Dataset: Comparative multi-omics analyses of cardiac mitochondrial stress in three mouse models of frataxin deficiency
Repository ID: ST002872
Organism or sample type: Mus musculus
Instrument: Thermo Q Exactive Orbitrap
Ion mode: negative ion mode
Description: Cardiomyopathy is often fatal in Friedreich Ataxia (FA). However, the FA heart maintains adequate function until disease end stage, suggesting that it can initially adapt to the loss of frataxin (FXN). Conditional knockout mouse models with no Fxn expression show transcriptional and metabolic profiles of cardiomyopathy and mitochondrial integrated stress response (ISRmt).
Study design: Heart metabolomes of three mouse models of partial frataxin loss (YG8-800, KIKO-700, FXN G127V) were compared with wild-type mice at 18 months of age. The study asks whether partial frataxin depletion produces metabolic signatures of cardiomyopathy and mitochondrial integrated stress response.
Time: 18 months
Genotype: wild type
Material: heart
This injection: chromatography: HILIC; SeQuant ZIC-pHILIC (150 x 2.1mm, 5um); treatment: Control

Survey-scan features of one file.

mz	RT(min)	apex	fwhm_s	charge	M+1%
118.969	5.29	9.1e4	182	-	-
368.977	5.29	2.6e4	88	-	-
208.000	5.29	2.0e4	155	-	-
328.984	5.31	5.9e4	63	-	-
124.991	5.31	2.4e4	14	-	-
122.025	5.33	1.4e5	26	-	-
352.945	5.33	2.6e4	182	-	-
133.992	5.36	4.6e4	13	-	-
141.012	5.36	3.0e4	21	-	-
151.009	5.36	2.2e4	39	-	-
177.032	5.36	2.2e4	54	-	-
320.971	5.36	2.1e4	157	-	-
149.988	5.38	7.5e4	25	-	-
109.001	5.38	5.3e4	30	-	-
247.119	5.40	3.0e4	13	-	-
201.113	5.40	2.0e4	104	-	-
172.021	5.42	3.7e4	13	-	-
141.011	5.42	2.7e4	36	-	-
197.043	5.44	1.2e5	12	-	-
170.024	5.44	9.4e4	13	-	-
119.030	5.44	2.4e4	24	-	-
151.008	5.44	2.2e4	50	-	-
153.981	5.49	2.4e4	13	-	-
194.013	5.51	3.2e4	50	-	-
218.049	5.51	2.9e4	13	-	-
143.991	5.58	1.3e5	162	-	-
183.007	5.58	3.7e4	20	-	-
249.956	5.58	1.9e4	158	-	-
168.005	5.60	5.0e4	5	-	-
188.072	5.65	7.4e4	13	-	-
210.008	5.65	3.6e4	12	-	-
219.015	5.67	2.7e4	108	-	-
202.072	5.67	2.4e4	12	-	-
156.965	5.67	2.4e4	43	-	-
150.044	5.67	2.1e4	21	-	-
330.060	5.67	2.0e4	48	-	-
149.989	5.69	6.3e4	28	-	-
286.974	5.69	5.2e4	190	-	-
113.049	5.69	3.5e4	16	-	-
149.946	5.69	2.9e4	53	-	-
125.900	5.69	2.7e4	21	-	-
152.012	5.71	2.4e4	53	-	-
220.944	5.73	2.6e4	225	-	-
231.135	5.73	2.4e4	17	-	-
186.113	5.78	2.8e4	13	-	-
146.028	5.78	2.7e4	11	-	-
194.049	5.80	7.0e4	17	-	-
176.039	5.82	1.6e5	13	-	-
109.000	5.82	4.7e4	28	-	-
248.058	5.85	3.0e4	63	-	-
141.012	5.85	2.8e4	36	-	-
138.988	5.85	2.6e4	45	-	-
119.030	5.85	2.5e4	20	-	-
155.002	5.87	2.9e5	13	-	-
144.067	5.89	2.0e5	19	1	7
149.988	5.94	5.9e4	36	-	-
264.145	5.94	2.6e4	15	-	-
109.000	5.96	4.5e4	23	-	-
147.066	6.00	3.0e4	24	-	-
141.011	6.00	2.6e4	30	-	-
407.055	6.02	2.8e4	13	-	-
341.039	6.02	2.7e4	12	-	-
119.031	6.02	2.5e4	24	-	-
177.032	6.02	2.1e4	62	-	-
200.056	6.05	4.1e4	16	-	-
487.132	6.05	3.4e4	9	-	-
244.059	6.05	2.7e4	13	-	-
385.074	6.05	2.4e4	10	-	-
407.068	6.07	1.2e5	14	1	12
148.906	6.07	9.7e4	37	-	-
133.992	6.07	8.8e4	12	-	-
429.050	6.07	6.3e4	21	1	17
347.047	6.07	5.9e4	13	-	-
301.021	6.07	5.7e4	13	-	-
383.024	6.07	3.3e4	13	-	-
328.040	6.07	3.2e4	13	-	-
289.068	6.07	2.9e4	13	-	-
360.998	6.07	1.9e4	13	-	-
112.023	6.09	3.0e4	49	-	-
146.908	6.11	2.2e5	39	-	-
302.045	6.11	1.1e5	12	-	-
180.034	6.13	8.1e4	12	-	-
324.027	6.13	3.5e4	9	-	-
195.087	6.18	2.6e5	12	1	8
151.061	6.18	1.8e5	15	-	-
299.161	6.18	3.6e4	14	-	-
341.084	6.18	3.4e4	10	-	-
142.953	6.18	1.9e4	10	-	-
212.002	6.20	2.2e5	14	1	9
245.078	6.22	5.1e4	12	-	-
168.066	6.22	2.9e4	21	-	-
281.054	6.22	2.8e4	8	-	-
115.934	6.22	2.3e4	14	-	-
138.941	6.24	1.5e5	12	-	-
213.124	6.24	1.4e5	13	1	10
269.064	6.24	6.8e4	15	-	-
286.123	6.24	2.9e4	10	-	-
305.099	6.24	2.3e4	12	-	-
177.023	6.24	2.3e4	9	-	-
178.880	6.26	1.6e5	14	-	-
157.901	6.26	9.2e4	19	-	-
180.879	6.26	6.8e4	17	-	-
223.076	6.26	4.1e4	10	-	-
263.117	6.26	3.8e4	13	-	-
139.979	6.28	9.0e4	15	-	-
149.989	6.28	6.0e4	43	-	-
138.056	6.28	5.8e4	13	-	-
149.989	6.28	4.7e4	13	-	-
199.987	6.28	4.2e4	17	-	-
202.018	6.28	3.5e4	60	-	-
273.146	6.28	3.0e4	15	-	-
177.032	6.28	2.4e4	37	-	-
151.008	6.28	2.3e4	45	-	-
198.949	6.28	2.1e4	10	-	-
125.047	6.30	3.6e4	12	-	-
281.990	6.30	2.6e4	14	-	-
215.996	6.33	4.0e4	8	-	-
73.971	6.35	2.1e5	42	-	-
183.006	6.35	1.4e5	13	-	-
185.004	6.35	3.8e4	13	-	-
400.197	6.35	2.2e4	12	-	-
135.026	6.37	2.2e4	8	-	-
118.918	6.39	2.7e5	12	-	-
220.009	6.39	1.4e5	16	-	-
136.028	6.39	4.8e4	9	-	-
109.001	6.39	4.5e4	21	-	-
173.005	6.39	3.0e4	11	-	-
277.043	6.39	2.2e4	8	-	-
152.012	6.39	1.9e4	36	-	-
208.986	6.41	2.7e5	18	1	7
299.037	6.41	2.2e5	12	1	12
293.052	6.41	1.7e5	9	1	12
321.019	6.41	1.5e5	11	-	-
192.990	6.41	1.3e5	12	-	-
98.967	6.41	1.1e5	13	-	-
171.008	6.41	8.6e4	11	-	-
157.013	6.41	7.9e4	12	-	-
375.055	6.41	4.7e4	8	-	-
194.987	6.41	4.5e4	12	-	-
359.046	6.41	4.5e4	12	-	-
274.993	6.41	4.0e4	13	-	-
381.028	6.41	3.6e4	11	-	-
296.975	6.41	2.7e4	13	-	-
315.011	6.41	2.2e4	9	-	-
124.015	6.41	2.1e4	254	-	-
428.122	6.41	2.0e4	11	-	-
403.022	6.43	3.4e4	11	-	-
213.088	6.43	3.2e4	13	-	-
239.016	6.43	2.5e4	12	-	-
336.993	6.43	2.3e4	11	-	-
136.892	6.46	5.3e4	15	-	-
116.934	6.50	4.6e4	243	-	-
210.044	6.50	2.3e4	7	-	-
330.061	6.50	2.1e4	41	-	-
352.105	6.55	7.1e4	42	-	-
529.037	6.55	2.2e4	24	-	-
365.031	6.57	1.1e5	40	1	21
114.936	6.57	8.8e4	9	-	-
410.987	6.57	2.6e4	29	-	-
138.988	6.57	2.3e4	109	-	-
143.991	6.59	1.3e5	31	-	-
447.035	6.59	5.9e4	29	-	-
352.946	6.59	2.1e4	31	-	-
275.089	6.61	9.2e4	12	-	-
387.026	6.61	4.2e4	34	-	-
226.083	6.61	2.5e4	11	-	-
345.015	6.66	4.6e4	36	-	-
204.034	6.66	4.2e4	12	-	-
187.109	6.66	2.1e4	11	-	-
434.108	6.68	1.9e4	32	-	-
253.093	6.70	7.7e4	12	-	-
194.906	6.73	9.4e4	34	-	-
149.989	6.73	4.3e4	10	-	-
109.001	6.73	3.2e4	41	-	-
167.046	6.75	6.8e4	34	-	-
192.034	6.75	5.5e4	13	-	-
162.023	6.75	4.4e4	12	-	-
117.929	6.75	2.0e4	63	-	-
158.046	6.77	8.7e4	16	-	-
149.988	6.77	5.6e4	35	-	-
109.000	6.77	4.8e4	195	-	-
119.030	6.77	3.5e4	49	-	-
272.125	6.77	3.3e4	10	-	-
552.093	6.77	3.1e4	10	-	-
164.066	6.77	3.1e4	9	-	-
248.054	6.77	2.9e4	13	-	-
177.032	6.77	2.5e4	73	-	-
246.075	6.79	2.7e5	14	1	13
249.049	6.79	1.7e5	13	1	11
147.045	6.79	7.7e4	12	-	-
351.132	6.79	7.5e4	9	1	17
112.015	6.79	5.0e4	83	-	-
388.086	6.79	4.6e4	12	-	-
194.049	6.79	2.4e4	9	-	-
114.936	6.81	9.3e4	56	-	-
222.030	6.81	7.5e4	13	-	-
204.064	6.81	5.5e4	12	-	-
328.078	6.81	3.0e4	12	-	-
224.028	6.81	2.4e4	12	-	-
177.048	6.81	2.4e4	353	-	-
103.004	6.83	6.3e4	10	-	-
306.083	6.83	5.7e4	12	1	25
470.089	6.83	3.6e4	12	-	-
147.947	6.83	2.2e4	89	-	-
320.171	6.83	2.1e4	8	-	-
171.030	6.83	2.1e4	110	-	-
136.015	6.86	2.2e4	156	-	-
163.061	6.86	1.9e4	53	-	-
146.082	6.88	2.5e4	16	-	-
163.018	6.90	4.2e4	9	-	-
239.140	6.94	7.5e4	126	-	-
130.080	6.94	2.6e4	6	-	-
347.034	6.94	2.3e4	18	-	-
127.040	6.96	1.3e5	16	-	-
201.088	6.96	1.1e5	9	-	-
215.065	6.96	5.1e4	16	-	-
404.141	6.96	3.2e4	15	-	-
486.144	6.96	3.1e4	15	-	-
186.077	6.96	2.9e4	13	-	-
168.041	6.96	2.8e4	36	-	-
568.147	6.96	2.0e4	6	-	-
366.114	6.96	1.9e4	16	-	-
183.027	6.98	3.0e4	11	-	-
157.062	6.98	2.4e4	29	-	-
214.069	6.98	2.3e4	10	-	-
205.029	6.98	2.2e4	10	-	-
213.124	7.00	1.9e5	12	-	-
302.136	7.00	5.8e4	9	-	-
547.248	7.00	5.1e4	10	-	-
118.051	7.00	4.9e4	16	-	-
217.083	7.00	4.6e4	6	-	-
154.037	7.00	4.4e4	33	-	-
465.245	7.00	4.2e4	10	-	-
137.010	7.00	4.2e4	139	-	-
284.111	7.00	4.2e4	14	-	-
242.007	7.00	3.8e4	27	-	-
187.061	7.00	3.6e4	12	-	-
668.361	7.00	3.5e4	7	-	-
174.077	7.00	2.5e4	6	-	-
428.115	7.00	2.2e4	15	-	-
571.209	7.00	2.1e4	6	-	-
212.090	7.02	2.8e5	12	1	11
344.132	7.02	2.1e5	15	1	14
218.140	7.02	1.6e5	11	1	16
94.981	7.02	1.1e5	14	-	-
226.075	7.02	1.0e5	9	-	-
142.996	7.02	5.7e4	19	-	-
137.987	7.02	4.6e4	28	-	-
752.343	7.02	2.9e4	7	-	-
670.340	7.02	2.8e4	7	-	-
304.104	7.02	2.7e4	7	-	-
245.071	7.02	2.6e4	6	-	-
244.130	7.02	1.9e4	6	-	-
208.028	7.05	2.2e5	10	1	7
237.124	7.05	2.1e5	14	1	15
110.976	7.05	1.4e5	11	-	-
325.107	7.05	8.4e4	9	1	19
272.099	7.05	5.8e4	14	-	-
170.079	7.05	4.9e4	11	-	-
188.093	7.05	4.8e4	12	-	-
283.164	7.05	4.0e4	11	-	-
631.231	7.05	3.2e4	11	-	-
549.228	7.05	2.9e4	10	-	-
320.088	7.05	2.2e4	16	-	-
426.136	7.07	4.6e4	16	-	-
173.093	7.07	3.9e4	9	-	-
213.088	7.07	3.3e4	11	-	-
265.030	7.07	2.6e4	16	-	-
184.098	7.07	2.5e4	10	-	-
119.031	7.07	2.4e4	16	-	-
219.014	7.07	2.4e4	80	-	-
188.046	7.07	2.2e4	15	-	-
130.051	7.09	2.8e5	25	-	-
160.061	7.09	7.9e4	11	-	-
238.108	7.09	3.1e4	55	-	-
354.102	7.09	2.9e4	12	-	-
189.034	7.09	2.8e4	7	-	-
128.072	7.11	4.3e4	14	-	-
167.979	7.11	2.6e4	10	-	-
132.012	7.13	2.4e5	9	1	8
151.007	7.13	3.9e4	11	-	-
122.025	7.15	1.6e5	73	-	-
552.192	7.15	3.7e4	8	-	-
470.189	7.15	3.1e4	10	-	-
214.015	7.15	2.8e4	8	-	-
387.026	7.15	2.3e4	8	-	-
165.056	7.15	2.2e4	14	-	-
262.037	7.15	2.0e4	5	-	-
118.918	7.17	1.4e5	33	-	-
345.016	7.17	1.9e4	9	-	-
176.093	7.19	2.1e5	11	1	8
204.034	7.19	3.6e4	11	-	-
151.008	7.19	2.1e4	19	-	-
168.005	7.21	7.3e4	6	-	-
133.051	7.21	6.3e4	9	-	-
384.153	7.21	3.1e4	8	-	-
491.088	7.23	5.6e4	14	1	27
513.083	7.23	4.1e4	16	-	-
269.055	7.23	2.3e4	9	-	-
431.079	7.25	2.1e5	16	1	18
365.050	7.25	4.9e4	14	-	-
150.019	7.25	4.0e4	172	-	-
447.053	7.25	2.9e4	14	-	-
407.035	7.25	2.8e4	15	-	-
453.062	7.25	2.7e4	16	-	-
382.097	7.25	2.6e4	9	-	-
560.165	7.25	2.1e4	14	-	-
330.069	7.27	2.6e5	13	1	13
535.154	7.27	2.4e5	9	1	25
557.136	7.27	2.0e5	10	1	23
352.051	7.27	9.0e4	13	-	-
325.032	7.27	7.8e4	15	-	-
409.085	7.27	7.4e4	14	1	32
639.140	7.27	7.1e4	10	1	40
478.161	7.27	4.6e4	13	-	-
218.095	7.27	4.5e4	10	-	-
276.062	7.27	4.1e4	10	-	-
847.198	7.27	3.8e4	7	-	-
371.058	7.27	3.5e4	14	-	-
579.118	7.27	2.5e4	9	-	-
289.056	7.27	2.3e4	13	-	-
152.996	7.27	2.0e4	58	-	-
300.106	7.30	2.2e5	11	1	12
486.184	7.30	2.0e5	9	1	20
303.050	7.30	2.0e5	11	1	13
508.166	7.30	8.8e4	7	1	26
268.070	7.30	8.1e4	11	-	-
146.082	7.30	5.2e4	11	-	-
189.004	7.30	5.0e4	48	-	-
219.101	7.30	3.7e4	6	-	-
459.196	7.30	3.2e4	6	-	-
721.143	7.30	2.8e4	10	-	-
573.091	7.30	2.4e4	15	-	-
185.118	7.30	2.1e4	269	-	-
254.080	7.32	2.8e5	10	1	11
410.130	7.32	2.4e5	9	1	18
392.120	7.32	2.3e5	9	1	16
303.081	7.32	7.2e4	10	-	-
322.077	7.32	6.3e4	11	-	-
133.052	7.32	5.3e4	11	-	-
382.109	7.32	4.9e4	11	-	-
409.146	7.32	4.5e4	9	-	-
392.069	7.32	4.0e4	10	-	-
267.085	7.32	2.9e4	10	-	-
590.169	7.32	2.8e4	7	-	-
142.998	7.34	1.9e5	9	-	-
188.056	7.34	4.4e4	11	-	-
221.030	7.34	3.9e4	10	-	-
514.215	7.34	2.5e4	8	-	-
327.029	7.34	2.5e4	13	-	-
192.103	7.34	2.0e4	52	-	-
159.103	7.34	1.9e4	158	-	-
141.011	7.36	3.6e4	64	-	-
119.031	7.36	3.0e4	44	-	-
203.104	7.36	2.7e4	13	-	-
131.084	7.36	2.1e4	8	-	-
306.156	7.38	1.5e5	11	1	13
291.027	7.38	2.2e4	20	-	-
185.043	7.40	4.1e4	10	-	-
187.010	7.40	3.8e4	112	-	-
388.159	7.40	3.4e4	10	-	-
354.102	7.40	2.6e4	9	-	-
212.090	7.42	1.6e5	10	-	-
215.065	7.42	4.2e4	8	-	-
188.046	7.42	2.8e4	13	-	-
168.005	7.44	1.7e5	5	-	-
138.031	7.46	2.9e4	141	-	-
160.061	7.49	9.7e4	12	-	-
242.065	7.49	5.6e4	9	-	-
131.054	7.49	3.3e4	19	-	-
119.030	7.49	2.8e4	8	-	-
248.058	7.51	2.8e4	44	-	-
234.976	7.51	2.8e4	134	-	-
101.981	7.51	2.3e4	21	-	-
299.006	7.53	3.5e4	47	-	-
141.022	7.53	3.0e4	96	-	-
463.010	7.53	3.0e4	57	-	-
343.037	7.53	2.4e4	18	-	-
204.970	7.55	6.0e4	68	-	-
284.030	7.55	4.0e4	42	-	-
381.008	7.55	3.2e4	61	-	-
148.007	7.55	2.3e4	11	-	-
169.062	7.57	1.2e5	11	-	-
246.981	7.57	1.0e5	72	-	-
152.012	7.57	1.9e4	57	-	-
248.021	7.60	3.6e4	9	-	-
286.974	7.60	3.4e4	43	-	-
250.996	7.60	2.8e4	9	-	-
166.025	7.60	2.1e4	25	-	-
119.030	7.62	3.3e4	35	-	-
216.088	7.62	2.6e4	14	-	-
119.031	7.62	2.5e4	14	-	-
177.032	7.62	2.5e4	31	-	-
190.018	7.64	1.0e5	11	-	-
174.992	7.66	2.2e4	38	-	-
187.072	7.66	2.2e4	9	-	-
220.028	7.68	1.1e5	34	-	-
229.997	7.68	3.8e4	47	-	-
234.034	7.68	3.7e4	90	-	-
236.023	7.68	3.0e4	10	-	-
